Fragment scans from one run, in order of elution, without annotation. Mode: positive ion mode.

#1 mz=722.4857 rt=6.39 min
685.4353; 100 / 686.4377; 35 / 663.4542; 19 / 664.4592; 16 / 607.3923; 12 / 495.2676; 9 / 552.3339; 6 / 551.3346; 6 / 384.1360; 4 / 439.1953; 4

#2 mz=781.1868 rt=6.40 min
781.1889; 100 / 184.0741; 25 / 446.1234; 16 / 372.1028; 15 / 429.0880; 12 / 371.0992; 12 / 356.0686; 10 / 357.0673; 10 / 447.1113; 10 / 300.0613; 9

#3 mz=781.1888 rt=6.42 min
781.1896; 100 / 184.0735; 41 / 371.1027; 19 / 373.1021; 13 / 356.0734; 13 / 372.1058; 12 / 355.0762; 11 / 357.0653; 8 / 301.0544; 8 / 285.0060; 8

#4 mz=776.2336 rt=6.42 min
371.1020; 100 / 355.0700; 67 / 299.0640; 64 / 223.0620; 53 / 774.6146; 42 / 356.0739; 39 / 373.0953; 39 / 372.1020; 38 / 445.1221; 36 / 357.0632; 35

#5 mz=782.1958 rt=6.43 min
184.0737; 100 / 782.1938; 53 / 124.0872; 11 / 371.1014; 10 / 447.1124; 9 / 355.0679; 8 / 357.0628; 6 / 495.2692; 6 / 223.0641; 5 / 298.0841; 5

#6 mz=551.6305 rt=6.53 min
551.6368; 100 / 298.3454; 24 / 481.0428; 13 / 548.3182; 13 / 448.7202; 13 / 549.0590; 13 / 331.0910; 13 / 515.4027; 13 / 125.0913; 12 / 549.3658; 12

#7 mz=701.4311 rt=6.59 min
701.4337; 100 / 245.0784; 13 / 531.8425; 12 / 288.9919; 11 / 196.8646; 10 / 685.0554; 9 / 273.0658; 9 / 487.1913; 9 / 279.1180; 8 / 356.0564; 8

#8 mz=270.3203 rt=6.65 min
254.2533; 100 / 112.0323; 67 / 148.0783; 50 / 186.2210; 46

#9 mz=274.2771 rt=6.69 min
274.2741; 100 / 257.2679; 9 / 230.2516; 9 / 107.9699; 5 / 214.0705; 5

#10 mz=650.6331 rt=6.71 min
264.2671; 100 / 632.6320; 44 / 633.6400; 22 / 282.2768; 15 / 297.2917; 13 / 648.5710; 11 / 132.9970; 10 / 614.6245; 10 / 470.4119; 10 / 634.6484; 9

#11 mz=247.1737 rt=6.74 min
124.0871; 100 / 125.0897; 13 / 80.9502; 10 / 206.1456; 8 / 217.8871; 8 / 165.1129; 7 / 222.8628; 7 / 126.0931; 6 / 148.0730; 6 / 168.1041; 5

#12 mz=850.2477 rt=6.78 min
355.0709; 100 / 372.1008; 45 / 371.1051; 42 / 357.0677; 37 / 356.0636; 32 / 445.1171; 28 / 359.0261; 25 / 297.0843; 24 / 281.0551; 20 / 299.0715; 20

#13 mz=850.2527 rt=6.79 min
355.0703; 100 / 371.1000; 100 / 445.1275; 43 / 357.0707; 39 / 223.0636; 39 / 372.0981; 36 / 341.0219; 33 / 359.0305; 30 / 373.1040; 28 / 356.0692; 27

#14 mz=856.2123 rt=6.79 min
856.2022; 100 / 355.0734; 42 / 357.0693; 23 / 356.0709; 19 / 447.1122; 19 / 358.0640; 18 / 371.1082; 16 / 299.0595; 14 / 373.1050; 12 / 359.0276; 11

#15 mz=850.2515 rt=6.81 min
371.1034; 100 / 355.0697; 72 / 429.0890; 51 / 356.0735; 36 / 297.0813; 27 / 445.1169; 25 / 223.0641; 24 / 446.1229; 22 / 372.1018; 17 / 300.0565; 17

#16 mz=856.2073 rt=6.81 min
856.2058; 100 / 341.0188; 33 / 355.0699; 32 / 356.0722; 25 / 223.0667; 25 / 371.0971; 21 / 431.0795; 16 / 342.0198; 13 / 374.0726; 13 / 267.9968; 12

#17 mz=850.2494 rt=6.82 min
371.1027; 100 / 355.0666; 53 / 445.1224; 29 / 372.1018; 26 / 356.0726; 23 / 446.1228; 22 / 373.0898; 22 / 281.0532; 20 / 850.2605; 16 / 299.0642; 15

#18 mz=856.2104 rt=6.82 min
856.2028; 100 / 371.1017; 34 / 357.0658; 14 / 355.0752; 14 / 358.0797; 13 / 299.0629; 12 / 287.0080; 12 / 446.1277; 11 / 266.9966; 10 / 200.8354; 10

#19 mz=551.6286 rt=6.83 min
551.6317; 100 / 507.2740; 12 / 125.1373; 12 / 320.8289; 9 / 482.6591; 9 / 171.0454; 9 / 313.3167; 9 / 365.2100; 9 / 482.0013; 9 / 466.9743; 9

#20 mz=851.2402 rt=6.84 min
355.0697; 100 / 371.1001; 86 / 372.0969; 44 / 299.0658; 43 / 445.1242; 41 / 447.1239; 38 / 223.0676; 30 / 373.1088; 28 / 429.0844; 26 / 297.0780; 25

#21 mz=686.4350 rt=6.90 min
686.4391; 100 / 621.4263; 13 / 521.7649; 13 / 453.0114; 11 / 683.4171; 11 / 190.9025; 11 / 404.4500; 10 / 582.4406; 10 / 360.8699; 10 / 351.1712; 10

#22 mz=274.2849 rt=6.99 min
256.2673; 100 / 107.9675; 83 / 217.0513; 68 / 272.3258; 59 / 106.1095; 44

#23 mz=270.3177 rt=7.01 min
270.3179; 100 / 132.9941; 16 / 140.9755; 13 / 254.2434; 11 / 265.0551; 11 / 230.1457; 5

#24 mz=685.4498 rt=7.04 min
160.9631; 100 / 647.0033; 94 / 540.3752; 91 / 274.9750; 87 / 664.5513; 81 / 223.0854; 78 / 471.2437; 78 / 310.3072; 72 / 336.1402; 72 / 619.1031; 69

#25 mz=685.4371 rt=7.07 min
685.4423; 100 / 283.2700; 7 / 101.0721; 6 / 97.0794; 5 / 368.7898; 5 / 547.2120; 5 / 342.8038; 5 / 639.7434; 5 / 465.9927; 5 / 611.5035; 5

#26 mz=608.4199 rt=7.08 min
608.4203; 100 / 179.0780; 18 / 605.4171; 15 / 210.9926; 11 / 255.2287; 11 / 588.5661; 11 / 223.8704; 11 / 453.7352; 10 / 606.3598; 10 / 513.9355; 10

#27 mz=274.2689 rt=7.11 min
233.8592; 100 / 256.2658; 100

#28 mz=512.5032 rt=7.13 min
512.5052; 100 / 254.2423; 25 / 510.3062; 22 / 509.5115; 21 / 282.2840; 17 / 247.1527; 16 / 298.0753; 15 / 283.2610; 15 / 428.9480; 14 / 253.2606; 13

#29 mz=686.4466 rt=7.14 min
686.4401; 100 / 684.6703; 17 / 520.7535; 16 / 282.0540; 15 / 225.0454; 15 / 355.0696; 13 / 238.9848; 12 / 350.8162; 10 / 353.2639; 10 / 602.6821; 10

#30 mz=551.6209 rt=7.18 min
298.3453; 100 / 282.2843; 43 / 190.0527; 41 / 212.9844; 34 / 355.0547; 34 / 549.4521; 34 / 510.9688; 30 / 213.0767; 28 / 493.2342; 28 / 206.8999; 27

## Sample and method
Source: Homo sapiens
MS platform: maXis
Study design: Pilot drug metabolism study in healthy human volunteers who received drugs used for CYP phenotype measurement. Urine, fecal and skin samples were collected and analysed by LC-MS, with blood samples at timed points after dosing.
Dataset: DrugMetabolism
Tags: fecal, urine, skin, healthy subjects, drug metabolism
